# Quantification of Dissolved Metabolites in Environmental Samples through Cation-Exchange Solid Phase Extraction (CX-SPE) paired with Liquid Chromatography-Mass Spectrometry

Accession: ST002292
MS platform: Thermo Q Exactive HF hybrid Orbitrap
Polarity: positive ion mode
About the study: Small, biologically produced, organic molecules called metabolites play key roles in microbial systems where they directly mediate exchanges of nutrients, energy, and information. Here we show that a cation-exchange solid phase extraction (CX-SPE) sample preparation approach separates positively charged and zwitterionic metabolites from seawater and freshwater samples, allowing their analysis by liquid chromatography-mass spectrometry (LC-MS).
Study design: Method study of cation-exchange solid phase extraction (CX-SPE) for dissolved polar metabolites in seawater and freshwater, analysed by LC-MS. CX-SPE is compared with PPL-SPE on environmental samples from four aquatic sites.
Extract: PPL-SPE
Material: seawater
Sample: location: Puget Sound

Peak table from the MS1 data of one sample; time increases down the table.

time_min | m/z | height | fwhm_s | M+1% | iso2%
6.67 | 155.087 | 2.5e4 | 16 | - | -
6.67 | 283.129 | 2.3e4 | 28 | - | -
6.67 | 414.175 | 1.8e4 | 7 | - | -
6.67 | 158.096 | 1.8e4 | 25 | - | -
6.68 | 371.229 | 2.1e4 | 44 | - | -
6.68 | 208.170 | 2.0e4 | 35 | - | -
6.70 | 228.232 | 3.6e4 | 57 | - | -
6.70 | 506.205 | 3.4e4 | 92 | - | -
6.70 | 181.108 | 2.3e4 | 21 | - | -
6.70 | 279.134 | 2.0e4 | 8 | - | -
6.70 | 204.124 | 2.0e4 | 14 | - | -
6.70 | 242.139 | 1.9e4 | 9 | - | -
6.70 | 506.225 | 1.7e4 | 7 | - | -
6.72 | 225.207 | 1.8e5 | 131 | 17 | -
6.72 | 280.121 | 2.8e4 | 177 | - | -
6.72 | 216.066 | 1.9e4 | 7 | - | -
6.73 | 505.120 | 2.9e4 | 24 | - | -
6.73 | 331.202 | 2.1e4 | 6 | - | -
6.75 | 82.049 | 2.5e4 | 40 | - | -
6.75 | 131.082 | 2.5e4 | 41 | - | -
6.75 | 180.113 | 2.1e4 | 97 | - | -
6.75 | 256.154 | 1.8e4 | 8 | - | -
6.76 | 150.112 | 3.2e4 | 159 | - | -
6.76 | 127.062 | 1.8e4 | 6 | - | -
6.78 | 82.945 | 1.7e4 | 17 | - | -
6.81 | 330.060 | 8.2e4 | 24 | - | -
6.81 | 135.067 | 2.2e4 | 8 | - | -
6.81 | 283.129 | 2.2e4 | 9 | - | -
6.81 | 113.060 | 1.8e4 | 6 | - | -
6.83 | 288.144 | 2.5e4 | 60 | - | -
6.83 | 202.108 | 2.1e4 | 11 | - | -
6.83 | 168.077 | 2.0e4 | 14 | - | -
6.83 | 141.102 | 1.9e4 | 10 | - | -
6.83 | 237.123 | 1.7e4 | 8 | - | -
6.83 | 399.972 | 1.6e4 | 10 | - | -
6.84 | 137.046 | 1.7e5 | 16 | - | -
6.84 | 86.097 | 1.2e5 | 16 | - | -
6.84 | 505.221 | 6.1e4 | 93 | - | -
6.84 | 168.065 | 2.6e4 | 29 | - | -
6.84 | 178.986 | 2.3e4 | 8 | - | -
